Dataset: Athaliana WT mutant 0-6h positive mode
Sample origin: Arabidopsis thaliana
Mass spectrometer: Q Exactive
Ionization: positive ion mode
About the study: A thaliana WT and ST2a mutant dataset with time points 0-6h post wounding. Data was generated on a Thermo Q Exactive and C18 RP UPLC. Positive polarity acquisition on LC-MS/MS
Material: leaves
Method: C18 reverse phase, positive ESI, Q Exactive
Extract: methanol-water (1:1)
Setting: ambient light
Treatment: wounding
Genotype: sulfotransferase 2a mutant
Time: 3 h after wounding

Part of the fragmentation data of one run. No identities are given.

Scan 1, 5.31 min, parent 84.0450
56.050: 20
84.045: 100

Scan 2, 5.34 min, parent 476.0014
56.965: 98
84.960: 7
88.937: 14
97.968: 14
98.976: 96
100.937: 5
102.953: 7
115.978: 7
116.986: 31
118.948: 11
128.986: 5
132.963: 4
134.997: 9
167.979: 5
176.005: 5
178.969: 5
185.990: 29
194.016: 7
202.021: 55
204.000: 13
206.016: 5
214.021: 5
220.031: 18
233.016: 5
233.993: 8
234.002: 11
236.026: 7
244.031: 25
252.004: 12
260.026: 71
276.003: 8
278.037: 100
294.014: 10
296.048: 6
331.960: 5
396.055: 16

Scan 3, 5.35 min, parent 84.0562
56.050: 26
67.055: 1
84.056: 100

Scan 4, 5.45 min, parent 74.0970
56.050: 34
57.034: 10
57.071: 3
74.097: 100

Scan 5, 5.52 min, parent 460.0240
101.009: 11
112.025: 4
113.009: 7
118.011: 5
119.019: 14
120.981: 4
131.019: 13
140.056: 14
142.071: 6
153.027: 5
156.050: 5
157.004: 4
158.066: 10
162.991: 8
168.045: 13
174.061: 4
184.040: 8
186.043: 25
200.017: 7
204.054: 51
217.038: 11
218.028: 100
220.049: 9
228.054: 5
236.026: 12
244.049: 11
256.049: 6
260.026: 5
262.059: 93
272.026: 4
278.036: 7
281.000: 6
346.080: 8
362.058: 7
364.091: 9
380.081: 58

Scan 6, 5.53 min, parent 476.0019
56.965: 64
84.960: 7
88.937: 13
97.968: 13
98.976: 81
100.937: 6
102.953: 8
110.976: 5
115.978: 3
116.986: 19
118.948: 9
120.963: 4
128.986: 4
132.963: 4
167.979: 5
172.010: 5
176.005: 4
185.990: 20
194.016: 5
200.014: 4
201.013: 5
202.021: 48
204.000: 6
214.021: 4
220.032: 14
233.993: 9
234.002: 38
236.026: 4
244.031: 20
252.003: 11
260.026: 67
276.003: 9
278.037: 100
294.014: 8
331.960: 3
396.055: 37

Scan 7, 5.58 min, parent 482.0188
55.055: 24
62.982: 3
65.006: 3
71.991: 9
76.022: 5
78.960: 3
87.027: 5
104.993: 20
113.990: 3
114.038: 7
119.053: 8
120.970: 4
137.020: 3
142.939: 100
142.975: 5
144.991: 16
163.018: 3
165.013: 6
168.045: 3
181.027: 8
194.023: 8
199.038: 27
200.017: 7
208.038: 7
238.014: 5
240.010: 42
241.012: 19
258.021: 7
273.001: 6
282.989: 7
319.967: 9
336.963: 5
337.978: 12
364.046: 3
382.057: 28
482.018: 4

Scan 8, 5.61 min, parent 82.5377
56.050: 8
62.024: 23
71.030: 100
80.035: 5

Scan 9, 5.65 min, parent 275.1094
56.965: 51
110.976: 33
128.986: 38
146.996: 20
156.981: 13
174.991: 100
193.002: 71
275.110: 62

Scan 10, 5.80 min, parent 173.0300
56.965: 4
60.987: 9
67.055: 2
78.998: 9
80.993: 8
90.904: 10
97.008: 13
98.976: 5
99.004: 52
104.009: 6
116.986: 3
122.019: 100
131.930: 2
132.004: 18
149.940: 5
150.014: 85
158.997: 2
173.030: 2

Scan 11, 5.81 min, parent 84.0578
53.003: 3
53.905: 2
55.982: 1
56.050: 30
58.938: 2
68.948: 1
77.892: 2
80.104: 2
84.056: 100

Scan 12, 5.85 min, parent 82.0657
53.003: 74
53.998: 11
55.055: 6
62.025: 21
64.997: 3
67.042: 3
67.990: 5
68.974: 3
71.030: 100
80.035: 7
80.058: 2
82.066: 13

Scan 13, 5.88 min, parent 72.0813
53.039: 1
55.019: 1
55.055: 48
56.050: 1
57.058: 18
72.081: 100

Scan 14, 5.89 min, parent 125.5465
56.965: 16
71.952: 3
77.030: 3
82.006: 2
84.056: 2
84.960: 100
87.027: 7
88.012: 8
100.025: 6
102.971: 20
114.039: 2
120.981: 7

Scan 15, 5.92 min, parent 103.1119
53.003: 9
54.006: 6
56.965: 12
58.962: 14
60.045: 100
61.011: 17
61.040: 42
61.048: 6
62.024: 6
62.040: 4
71.030: 21
75.913: 5
80.035: 28
81.019: 4
81.932: 5
82.014: 17
84.960: 9
85.085: 5
86.032: 11
100.025: 46

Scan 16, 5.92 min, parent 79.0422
53.003: 59
53.998: 7
56.965: 100
58.505: 6
63.998: 30
67.511: 26
73.809: 6
74.651: 6
79.042: 19

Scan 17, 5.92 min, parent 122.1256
54.035: 3
56.966: 71
60.987: 5
70.013: 27
78.998: 8
79.019: 100
81.045: 4
88.024: 10
95.061: 4
97.008: 18
99.004: 2

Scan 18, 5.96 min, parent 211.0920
56.965: 4
60.987: 7
68.983: 10
78.998: 8
80.993: 6
81.071: 2
84.960: 7
86.993: 14
97.008: 15
99.004: 100
100.025: 7
105.004: 21
118.035: 3
123.014: 5
126.998: 25
128.019: 16
145.009: 3
146.030: 3
147.050: 6
165.074: 2

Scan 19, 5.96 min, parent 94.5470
51.017: 2
60.022: 6
62.024: 18
63.023: 10
71.030: 100
72.029: 50
74.033: 3
80.035: 3
81.034: 2
82.014: 2
83.015: 3
83.038: 7

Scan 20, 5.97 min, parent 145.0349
60.987: 9
62.930: 5
75.027: 7
78.998: 15
84.960: 3
93.037: 13
97.008: 33
99.004: 2
104.009: 3
121.966: 5
122.019: 100

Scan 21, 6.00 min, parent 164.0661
60.987: 7
78.998: 9
91.055: 2
97.008: 15
99.004: 4
100.025: 10
101.009: 4
104.009: 3
118.035: 4
119.019: 4
122.019: 100
143.019: 6
145.035: 2
146.060: 7
155.019: 5
161.029: 3

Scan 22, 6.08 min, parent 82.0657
52.072: 5
53.003: 100
53.998: 13
54.011: 5
55.055: 4
62.025: 5
67.990: 22
71.030: 23
82.066: 7

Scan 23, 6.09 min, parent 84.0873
52.019: 2
53.003: 100
53.998: 15
56.050: 13
67.990: 11
78.009: 4

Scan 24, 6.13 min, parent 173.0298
56.965: 7
60.987: 9
67.055: 5
72.938: 4
75.027: 2
78.998: 8
79.055: 2
80.993: 9
81.070: 5
90.904: 24
93.037: 3
97.008: 15
98.976: 8
99.004: 53
104.009: 6
109.101: 5
116.986: 4
122.019: 100
126.101: 4
127.098: 2
127.104: 8
131.930: 4
131.974: 5
132.004: 19
149.940: 12
150.014: 87
158.997: 3
173.030: 2

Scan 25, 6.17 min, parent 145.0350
60.987: 12
62.930: 5
75.027: 7
78.998: 14
93.037: 10
97.008: 29
99.004: 3
104.009: 3
121.966: 6
122.020: 100
145.035: 2

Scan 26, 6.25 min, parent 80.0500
53.003: 59
53.998: 7
54.984: 5
56.047: 4
67.990: 12
72.076: 4
80.050: 100

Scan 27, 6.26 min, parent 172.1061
56.965: 3
85.075: 2
98.976: 17
99.090: 4
109.075: 21
116.986: 3
126.101: 100
140.041: 2
149.047: 4
152.986: 3
158.997: 7
172.106: 3

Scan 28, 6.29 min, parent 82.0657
51.920: 4
53.003: 100
53.998: 10
54.011: 4
62.025: 5
62.055: 3
67.990: 18
71.030: 19
82.066: 9

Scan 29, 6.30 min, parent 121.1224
78.043: 14
92.058: 13
94.074: 9
104.058: 100

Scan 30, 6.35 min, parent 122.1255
56.965: 65
70.013: 30
78.998: 3
79.018: 100
81.045: 4
88.024: 12
95.061: 3
97.008: 9
105.061: 4

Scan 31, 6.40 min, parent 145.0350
60.987: 17
62.930: 5
75.027: 4
78.998: 18
93.037: 7
97.008: 26
99.004: 3
104.009: 3
121.966: 6
122.020: 100
145.035: 2

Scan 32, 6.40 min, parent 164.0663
58.996: 2
60.987: 5
78.998: 8
82.014: 4
97.008: 15
99.004: 4
100.025: 35
104.009: 2
117.978: 6
118.035: 12
122.019: 100
145.035: 2

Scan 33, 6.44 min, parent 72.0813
53.039: 1
55.055: 48
57.058: 18
72.081: 100

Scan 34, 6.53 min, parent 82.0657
53.003: 100
53.998: 15
55.945: 4
62.024: 11
67.990: 8
71.030: 63
78.009: 6
80.035: 5
82.066: 13

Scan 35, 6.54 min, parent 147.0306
55.055: 6
56.058: 7
60.987: 10
61.011: 4
64.928: 7
65.006: 2
78.998: 12
83.069: 3
88.030: 2
97.008: 23
99.004: 3
99.064: 3
102.046: 3
122.020: 4
123.964: 8
124.015: 100
142.025: 11
147.031: 6

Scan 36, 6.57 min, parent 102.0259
56.965: 100
60.045: 5
70.013: 25
79.018: 33
85.029: 5

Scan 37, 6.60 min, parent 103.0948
54.006: 2
56.965: 9
58.961: 18
60.045: 100
61.040: 36
62.025: 3
71.011: 3
71.030: 21
80.016: 8
80.035: 39
82.014: 23
85.029: 3
86.032: 7
100.025: 82

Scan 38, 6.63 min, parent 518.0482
56.965: 100
84.960: 14
88.937: 11
97.968: 6
98.976: 34
100.937: 2
102.953: 6
115.978: 3
116.986: 23
118.948: 9
119.919: 3
120.963: 5
134.979: 4
134.997: 4
136.958: 4
137.929: 3
138.973: 4
152.990: 3
193.021: 3
198.080: 6
210.026: 6
210.080: 4
217.057: 4
226.057: 7
228.036: 12
244.068: 62
262.078: 15
276.040: 5
278.073: 3
286.078: 9
294.051: 7
302.073: 84
318.051: 3
320.084: 43
343.098: 3
438.101: 5

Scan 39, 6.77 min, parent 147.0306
55.055: 5
56.058: 7
60.987: 12
61.011: 3
64.928: 5
65.006: 3
78.998: 11
83.069: 3
91.055: 3
97.008: 19
99.004: 3
119.069: 2
122.020: 5
123.965: 6
124.015: 100
142.025: 11
147.031: 5

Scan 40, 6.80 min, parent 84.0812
53.003: 18
56.050: 100
62.888: 12
77.025: 11
84.081: 17
